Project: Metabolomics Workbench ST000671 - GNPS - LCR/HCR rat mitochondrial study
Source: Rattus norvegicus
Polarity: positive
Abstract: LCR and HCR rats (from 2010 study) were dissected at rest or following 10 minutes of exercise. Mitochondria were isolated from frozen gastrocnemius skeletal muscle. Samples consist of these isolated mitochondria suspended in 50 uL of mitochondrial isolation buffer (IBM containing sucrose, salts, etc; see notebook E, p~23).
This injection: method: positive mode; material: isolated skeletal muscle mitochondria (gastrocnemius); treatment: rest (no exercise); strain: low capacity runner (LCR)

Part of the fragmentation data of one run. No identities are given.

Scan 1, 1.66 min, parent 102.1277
58.067 1
60.047 28
60.086 16
102.130 100

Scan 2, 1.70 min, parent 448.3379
89.062 12
177.112 6
243.148 7
340.210 68
348.723 61
431.259 14
439.824 18
448.340 100

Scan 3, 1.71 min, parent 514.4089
83.092 2
88.113 25
100.113 30
119.087 12
133.088 8
159.071 6
277.217 11
415.203 5
415.226 5
497.366 5
514.412 100

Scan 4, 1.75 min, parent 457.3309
57.072 2
71.091 2
87.045 1
89.061 2
93.076 1
101.062 6
102.064 2
121.066 2
133.084 4
165.089 2
177.113 2
221.139 2
265.178 1
328.170 1
328.188 1
333.297 1
364.724 7
392.758 4
392.778 2
420.789 10
448.820 14
457.332 100

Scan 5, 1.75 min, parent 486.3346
57.072 4
113.128 1
121.063 3
133.086 5
135.079 2
147.083 5
153.085 1
165.092 9
197.117 4
261.219 4
265.145 1
275.232 6
315.186 13
393.723 3
421.751 4
441.323 5
449.780 3
449.796 1
469.350 14
477.819 5
477.839 3
486.337 100

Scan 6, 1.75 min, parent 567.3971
89.059 3
121.064 2
133.071 1
133.086 4
177.113 2
177.129 1
203.179 2
221.136 1
235.139 4
283.181 3
289.247 2
311.695 1
333.275 1
333.295 1
353.221 1
474.790 14
502.827 9
503.308 2
530.856 13
531.342 3
558.887 13
567.395 100

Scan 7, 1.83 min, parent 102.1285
58.066 1
60.048 39
60.083 19
102.129 100

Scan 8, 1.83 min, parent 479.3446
57.073 5
89.061 4
121.066 4
133.085 4
149.096 2
165.087 3
177.114 5
221.138 2
221.153 2
265.163 4
289.247 3
378.227 2
386.738 18
414.769 13
435.197 2
442.796 13
442.812 3
459.275 3
470.829 20
471.335 4
477.827 3
479.343 100

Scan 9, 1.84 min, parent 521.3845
89.059 16
100.109 2
133.085 12
148.074 5
406.236 8
406.253 17
414.746 3
414.763 19
461.136 6
503.302 12
521.380 100

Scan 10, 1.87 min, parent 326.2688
57.073 11
59.053 9
93.070 4
103.077 11
113.133 3
121.067 8
165.090 3
165.097 8
197.119 100
309.244 22
326.272 69

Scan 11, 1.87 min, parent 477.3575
133.087 40
199.124 6
362.212 12
362.230 16
370.738 100
460.269 37
477.357 80

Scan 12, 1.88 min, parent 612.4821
100.114 5
104.108 4
133.076 1
133.089 3
553.287 3
576.409 3
595.318 10
603.409 1
603.902 1
612.481 100

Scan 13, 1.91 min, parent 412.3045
57.070 2
101.061 37
121.067 3
233.194 3
265.148 5
277.206 6
283.152 34
395.285 11
412.308 100

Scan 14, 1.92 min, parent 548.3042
91.055 2
104.109 5
119.086 22
133.066 8
243.106 3
263.130 9
307.117 10
308.087 4
397.197 11
397.211 4
411.202 3
489.226 5
492.265 3
503.250 4
531.275 100
548.311 71

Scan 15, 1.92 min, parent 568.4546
100.113 3
104.109 3
184.075 24
492.344 15
510.356 100
568.459 82

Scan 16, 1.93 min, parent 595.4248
57.082 1
87.047 3
89.062 3
121.064 2
133.087 7
155.103 3
177.111 9
184.075 10
185.077 3
221.141 3
239.145 3
259.205 5
265.165 3
371.220 2
415.253 1
459.292 3
476.316 7
503.296 3
520.324 4
586.914 10
586.933 13
595.426 100

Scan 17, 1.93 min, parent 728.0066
89.064 5
103.040 2
133.085 18
177.115 4
608.368 2
697.430 4
719.512 7
719.964 6
723.437 6
728.012 100

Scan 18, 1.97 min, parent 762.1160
59.063 19
133.089 29
175.096 56
177.107 45
221.139 100
333.282 15
532.341 19
548.312 20
548.326 79
549.329 99
747.512 46
759.099 46

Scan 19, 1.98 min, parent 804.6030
89.061 1
133.085 3
177.113 2
221.138 1
293.132 1
441.273 1
532.346 1
591.355 12
675.384 1
769.525 1
769.552 1
786.429 1
787.585 1
804.600 100

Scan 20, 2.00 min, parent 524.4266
100.112 16
507.280 6
515.841 3
524.428 100

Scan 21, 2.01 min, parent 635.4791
89.062 1
121.064 1
133.087 2
135.090 2
177.112 1
178.115 2
221.147 2
277.216 1
334.280 3
336.285 1
449.262 2
450.261 2
505.320 2
506.314 2
506.339 2
553.262 1
562.386 1
562.400 1
574.418 1
617.450 3
618.454 15
635.481 100

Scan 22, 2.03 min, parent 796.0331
89.063 2
133.085 5
175.111 2
177.111 5
179.112 2
233.181 3
233.194 2
257.184 1
275.234 1
277.219 10
278.217 4
283.199 2
321.247 2
503.339 3
603.419 2
664.446 4
697.429 2
741.488 3
778.522 11
779.468 6
779.515 18
796.031 100

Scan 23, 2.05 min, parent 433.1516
169.100 2
181.025 1
193.043 1
215.138 3
223.044 4
244.989 2
245.005 1
271.207 1
279.109 5
279.124 1
321.022 5
326.708 3
335.180 12
377.088 19
433.156 100

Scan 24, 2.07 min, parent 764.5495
89.061 1
133.086 4
147.081 1
165.091 1
175.096 1
177.113 4
221.147 3
233.190 1
259.206 1
265.167 2
277.216 2
289.253 1
309.193 1
333.279 6
353.221 1
377.306 1
579.337 3
635.399 10
691.462 11
747.525 26
762.111 1
764.549 100

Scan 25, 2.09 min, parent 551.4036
89.060 3
119.084 11
120.089 10
121.093 3
133.066 4
133.083 7
133.094 4
177.111 6
235.128 6
263.130 3
265.138 4
295.191 7
371.228 4
399.202 7
400.206 5
413.195 3
415.255 7
459.281 10
520.324 14
534.283 100
534.321 5
542.891 23

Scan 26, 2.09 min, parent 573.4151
89.059 6
133.087 8
177.114 9
265.163 3
283.178 3
283.188 3
309.203 5
327.200 8
371.230 6
415.254 8
453.174 6
476.315 5
513.110 2
520.331 12
520.347 2
547.333 7
556.385 7
556.410 2
564.354 12
564.899 45
571.578 3
573.412 100

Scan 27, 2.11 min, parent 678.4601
89.061 4
133.085 14
134.090 4
165.092 4
177.113 9
221.147 7
222.157 6
265.169 5
277.217 4
333.280 7
334.284 8
335.285 5
492.287 8
493.291 9
547.347 5
548.351 23
549.355 35
604.411 12
605.414 28
660.474 21
661.477 100
676.338 4

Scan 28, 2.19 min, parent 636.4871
133.083 2
133.092 2
136.092 1
184.073 2
233.182 2
235.206 1
265.195 1
277.204 2
295.157 3
335.278 2
450.268 4
451.278 3
456.155 2
505.316 2
507.328 8
507.352 2
562.377 1
562.397 5
563.391 7
576.425 2
619.461 15
636.485 100

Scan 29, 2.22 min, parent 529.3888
89.058 10
131.073 3
133.085 12
177.107 13
239.148 10
265.166 6
279.155 5
283.172 3
327.197 4
327.204 2
361.214 2
371.220 7
371.237 6
388.258 4
415.244 6
459.276 3
473.280 5
476.303 9
476.337 3
512.354 26
520.874 47
529.389 100

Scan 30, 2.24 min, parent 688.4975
95.088 1
113.097 14
277.214 2
349.181 1
447.261 1
559.384 32
653.476 1
671.481 1
686.316 2
688.498 100

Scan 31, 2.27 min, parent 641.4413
89.059 3
133.085 7
177.113 6
233.190 4
239.102 3
239.146 3
277.213 4
371.224 3
389.261 2
415.287 3
444.336 2
477.319 3
512.293 3
520.810 3
521.351 3
565.380 2
576.861 2
581.364 5
620.432 3
623.929 5
632.923 15
641.435 100

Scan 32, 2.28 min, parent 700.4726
89.061 3
121.064 2
131.072 4
133.086 8
145.049 2
149.097 3
177.111 5
201.123 2
233.179 2
271.200 1
275.192 2
277.208 1
277.222 4
319.225 1
323.184 2
409.282 1
595.368 1
683.370 6
683.398 1
700.477 100

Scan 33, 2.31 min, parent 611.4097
165.092 31
221.140 71
435.283 100

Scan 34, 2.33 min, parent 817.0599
121.065 31
131.068 46
133.086 96
175.098 39
177.111 77
259.203 41
265.169 34
277.216 82
279.158 52
303.230 37
321.245 37
335.215 27
374.742 38
415.249 30
599.371 31
750.462 46
752.469 28
793.503 29
808.025 64
808.530 100
810.525 65
814.429 30

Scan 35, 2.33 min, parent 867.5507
89.064 1
133.085 2
177.111 1
184.076 1
209.124 1
219.121 1
221.133 1
233.189 1
235.129 1
277.216 3
321.238 1
347.294 1
348.296 1
425.766 1
447.770 1
513.835 1
850.595 5
859.078 1
867.554 100

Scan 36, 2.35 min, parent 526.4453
88.077 3
88.113 43
100.114 4
104.105 1
104.113 1
105.113 1
133.082 1
139.016 1
177.110 1
184.075 6
185.077 3
186.079 2
198.087 3
199.090 3
200.098 1
233.193 1
315.183 1
327.204 3
328.292 1
508.366 4
508.390 1
526.446 100

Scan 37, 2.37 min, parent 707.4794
89.063 1
133.086 4
177.110 1
185.094 1
195.119 2
247.209 1
275.206 2
277.215 3
277.235 2
278.225 1
283.183 2
303.236 1
319.231 2
344.230 2
353.213 1
400.312 2
471.321 2
477.331 1
576.408 2
603.404 2
664.470 2
707.481 100

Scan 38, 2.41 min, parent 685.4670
133.088 4
177.112 3
189.095 2
233.187 3
253.146 2
275.200 2
277.215 3
319.225 2
383.275 2
400.313 3
401.774 2
415.261 2
445.800 2
471.325 2
476.288 4
488.349 2
488.360 2
603.416 2
647.420 3
653.428 2
664.442 2
685.466 100

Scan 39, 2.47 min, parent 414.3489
57.072 4
88.116 3
89.063 4
120.059 2
121.066 7
122.069 8
123.073 4
133.061 2
134.091 3
165.089 9
166.095 11
167.105 2
183.105 2
227.125 20
228.132 50
229.133 35
283.191 2
284.194 17
285.198 35
341.266 5
397.242 5
414.349 100

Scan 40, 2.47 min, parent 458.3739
89.059 1
121.065 3
122.068 3
123.070 2
133.085 3
165.091 4
166.095 2
167.095 1
178.111 1
210.121 1
271.152 10
272.157 22
273.158 20
278.222 1
327.206 2
328.219 10
329.158 2
329.222 11
384.283 11
385.286 28
441.344 25
458.368 100

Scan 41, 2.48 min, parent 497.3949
59.062 20
59.072 4
89.061 16
133.086 30
134.089 5
177.116 23
178.114 4
283.172 99
284.177 100
441.211 10
480.401 56

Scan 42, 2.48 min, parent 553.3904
89.062 10
177.113 7
283.132 7
419.168 5
419.189 19
424.234 14
432.750 12
493.285 13
544.881 22
553.387 100

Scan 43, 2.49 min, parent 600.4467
95.084 4
113.096 17
329.172 2
359.210 2
415.249 2
415.266 5
471.328 31
540.128 1
565.441 1
600.449 100

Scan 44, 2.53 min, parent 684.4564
89.065 2
100.115 5
133.085 3
163.079 2
221.142 2
265.172 1
277.218 4
339.021 3
359.216 6
371.227 1
423.267 2
429.085 1
563.339 3
583.256 2
590.391 8
639.314 6
639.332 2
643.294 5
643.319 3
667.418 7
675.928 1
684.458 100

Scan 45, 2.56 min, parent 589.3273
59.062 11
121.065 1
131.069 1
133.086 3
147.066 2
147.080 1
165.091 1
166.098 2
221.145 1
233.187 1
277.208 1
377.309 1
404.234 3
425.182 2
459.289 8
460.299 9
516.360 2
531.277 3
589.328 100

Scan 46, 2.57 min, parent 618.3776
88.115 18
119.084 5
133.089 1
177.116 3
207.139 1
247.207 5
307.118 3
397.203 5
477.354 7
488.350 1
531.270 25
553.853 1
576.409 5
616.426 1
618.378 100

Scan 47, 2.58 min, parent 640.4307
233.194 4
283.178 3
338.029 5
339.026 6
340.029 4
394.089 7
394.111 3
401.253 5
472.132 3
526.172 4
527.180 24
528.155 5
528.185 24
582.265 3
583.223 4
583.249 16
583.279 5
584.253 100
605.397 4
623.312 9
625.403 4
640.431 58

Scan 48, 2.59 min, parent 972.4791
525.180 3
581.243 16
637.305 100
638.308 6
654.331 21
972.480 15

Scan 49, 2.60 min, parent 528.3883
57.071 1
73.031 1
89.061 1
121.067 2
133.084 3
165.091 3
177.128 1
209.116 2
221.148 1
227.113 1
233.188 1
253.142 1
265.183 1
271.154 1
315.180 25
343.174 2
371.241 13
399.238 2
427.305 8
455.307 1
483.362 1
528.388 100

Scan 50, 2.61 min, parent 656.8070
337.025 2
526.184 5
527.184 9
581.243 3
582.245 9
583.247 37
637.302 7
638.308 3
639.311 100
640.312 4

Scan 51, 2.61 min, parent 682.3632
469.126 3
525.174 1
525.207 2
581.219 2
581.244 11
637.304 24
680.142 2
682.363 100

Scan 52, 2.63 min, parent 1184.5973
119.086 3
397.202 5
411.182 3
531.274 100
548.299 7
637.302 16
654.326 4
1184.597 33

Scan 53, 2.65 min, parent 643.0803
57.071 3
57.077 1
89.062 3
90.061 4
131.072 5
177.112 4
275.198 5
363.245 11
390.263 8
437.235 9
516.369 34
581.218 14
643.082 100

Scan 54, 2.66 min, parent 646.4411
89.061 1
133.086 3
135.080 1
159.080 3
177.108 1
203.106 18
233.191 2
277.215 2
323.168 2
347.300 1
391.266 3
503.316 1
517.282 5
525.177 1
531.341 1
581.238 3
581.872 2
629.405 5
629.460 13
638.300 5
644.428 1
646.437 100

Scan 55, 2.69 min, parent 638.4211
337.022 7
338.028 5
393.087 5
394.089 5
469.118 4
470.125 5
525.179 9
526.182 28
581.241 21
582.244 100
638.425 4

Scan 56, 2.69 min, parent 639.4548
133.091 2
219.177 2
233.190 2
337.026 8
338.023 5
339.036 3
394.097 6
395.089 6
469.130 3
518.824 2
526.174 8
526.193 8
527.189 15
574.877 6
582.248 23
583.246 100
637.274 6
639.450 58

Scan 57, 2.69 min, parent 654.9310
337.021 5
393.084 4
469.117 3
525.178 13
526.191 2
581.242 46
582.246 11
637.304 100
638.303 42

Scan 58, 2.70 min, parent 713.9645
57.075 8
133.085 10
147.078 4
161.044 2
177.105 4
233.189 1
265.162 4
274.234 4
275.244 1
309.199 4
473.255 5
705.450 12
705.475 2
713.967 100

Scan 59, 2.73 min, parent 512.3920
89.061 30
113.096 94
177.109 42
327.188 100
383.281 23
383.297 46
495.377 35

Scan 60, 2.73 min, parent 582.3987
57.075 23
133.089 8
277.218 22
283.287 17
419.294 21
564.890 40
565.232 100
573.877 24

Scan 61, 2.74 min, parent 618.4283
88.078 15
88.114 100
119.086 18
133.063 6
133.086 4
207.096 3
221.138 3
247.208 3
253.158 3
263.127 6
307.116 6
397.199 10
411.178 7
460.296 5
531.273 81
553.371 3
553.854 3
600.446 4
601.445 3
609.395 3
609.904 9
616.406 3

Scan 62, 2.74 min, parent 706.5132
89.061 27
131.070 16
133.087 58
147.080 21
175.097 18
177.113 29
221.138 19
233.190 28
259.204 19
275.237 16
277.219 60
303.233 21
330.719 22
590.398 25
591.410 18
634.410 27
641.892 26
664.452 20
678.441 16
689.508 82
697.960 100
698.470 18

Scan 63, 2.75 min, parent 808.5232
87.049 16
133.086 41
177.110 20
189.068 13
233.174 14
233.194 41
259.205 21
277.217 100
321.248 38
447.789 20
498.793 16
790.574 20
